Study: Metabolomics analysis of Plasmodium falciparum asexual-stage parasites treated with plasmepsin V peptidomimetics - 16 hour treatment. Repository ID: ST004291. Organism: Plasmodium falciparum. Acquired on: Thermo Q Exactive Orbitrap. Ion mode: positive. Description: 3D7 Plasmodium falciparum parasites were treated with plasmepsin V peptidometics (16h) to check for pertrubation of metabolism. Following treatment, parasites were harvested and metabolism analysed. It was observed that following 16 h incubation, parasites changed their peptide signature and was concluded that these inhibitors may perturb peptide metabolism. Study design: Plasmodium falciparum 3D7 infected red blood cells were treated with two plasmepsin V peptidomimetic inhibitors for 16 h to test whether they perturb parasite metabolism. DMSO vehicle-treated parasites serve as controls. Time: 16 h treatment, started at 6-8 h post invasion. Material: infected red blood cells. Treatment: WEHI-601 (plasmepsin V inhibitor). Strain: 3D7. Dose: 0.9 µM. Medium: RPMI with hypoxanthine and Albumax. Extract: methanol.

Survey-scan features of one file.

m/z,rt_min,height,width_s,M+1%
1025.637,13.57,1.8e5,11,128
247.140,13.57,1.0e5,13,-
1034.124,13.57,1.0e5,10,-
383.216,13.57,1.0e5,11,-
226.180,13.57,8.3e4,9,-
580.017,13.57,7.2e4,10,-
1056.110,13.57,6.6e4,13,-
346.046,13.57,5.7e4,11,-
212.074,13.58,1.8e5,35,-
97.029,13.58,1.4e5,16,-
544.072,13.58,1.4e5,13,-
332.520,13.58,8.6e4,10,-
351.250,13.58,8.3e4,9,-
97.025,13.58,6.6e4,11,-
665.058,13.58,3.8e4,10,-
1033.622,13.60,1.7e5,9,31
721.047,13.60,1.3e5,13,50
327.007,13.60,7.7e4,10,-
1037.126,13.60,6.8e4,11,-
694.082,13.62,2.7e5,14,60
1006.660,13.62,1.5e5,10,132
585.166,13.62,1.3e5,9,25
205.118,13.62,1.1e5,15,-
1045.115,13.62,1.1e5,9,-
233.113,13.62,8.8e4,8,-
1052.601,13.62,7.2e4,7,-
136.056,13.62,6.5e4,17,-
375.199,13.62,5.1e4,11,-
187.108,13.63,2.3e5,14,-
1014.647,13.63,2.2e5,9,82
244.092,13.63,1.1e5,14,-
714.061,13.63,8.8e4,5,-
416.154,13.63,6.7e4,8,-
683.090,13.65,3.0e5,12,50
349.117,13.65,1.5e5,33,-
732.038,13.65,1.4e5,7,-
547.210,13.65,1.4e5,11,-
188.128,13.65,8.4e4,15,-
679.449,13.65,3.9e4,28,-
782.011,13.65,3.6e4,9,-
166.050,13.66,2.8e5,44,-
995.668,13.66,1.2e5,9,87
702.569,13.66,9.5e4,11,-
338.182,13.66,9.5e4,8,-
349.766,13.66,8.8e4,15,-
162.112,13.66,7.7e4,8,-
475.324,13.66,7.6e4,16,-
389.151,13.66,7.1e4,4,-
740.027,13.68,2.0e5,17,-
241.129,13.68,9.5e4,12,-
199.169,13.68,6.2e4,9,-
212.061,13.69,1.4e5,8,-
231.145,13.69,1.3e5,10,-
250.118,13.69,1.1e5,17,-
183.059,13.69,8.5e4,3,-
342.609,13.69,8.3e4,9,-
272.977,13.69,7.0e4,7,-
286.149,13.69,4.9e4,23,-
163.075,13.69,4.9e4,7,-
209.165,13.71,1.2e5,20,-
352.116,13.71,7.8e4,15,-
202.117,13.71,7.6e4,12,-
462.349,13.71,6.8e4,21,-
221.020,13.73,8.8e4,9,-
158.154,13.73,6.0e4,9,-
309.129,13.74,4.1e5,13,-
296.065,13.74,1.4e5,9,-
284.079,13.74,1.1e5,18,-
214.128,13.74,9.9e4,10,-
212.174,13.74,5.1e4,10,-
235.021,13.76,2.0e5,20,-
128.070,13.76,7.7e4,14,-
243.118,13.76,7.6e4,4,-
87.044,13.76,7.6e4,9,-
456.351,13.76,7.3e4,13,-
203.048,13.76,6.0e4,10,-
289.048,13.76,5.7e4,16,-
332.090,13.77,2.6e5,32,-
111.044,13.77,2.6e5,18,-
251.164,13.77,8.5e4,11,-
250.188,13.77,6.0e4,12,-
310.133,13.79,6.2e4,5,-
775.851,13.79,6.2e4,7,-
174.076,13.79,6.0e4,11,-
758.916,13.80,7.7e4,6,-
219.047,13.80,7.6e4,15,-
212.055,13.80,5.7e4,9,-
167.080,13.80,5.2e4,11,-
750.927,13.80,4.5e4,6,-
258.057,13.80,4.0e4,7,-
179.055,13.82,2.4e5,21,-
263.073,13.82,2.4e5,16,-
185.090,13.82,2.1e5,18,-
777.849,13.82,8.6e4,7,-
340.203,13.82,5.9e4,11,-
99.044,13.84,1.6e5,17,-
183.069,13.84,1.1e5,15,-
373.233,13.84,8.7e4,12,-
117.054,13.84,5.5e4,12,-
183.108,13.84,4.4e4,9,-
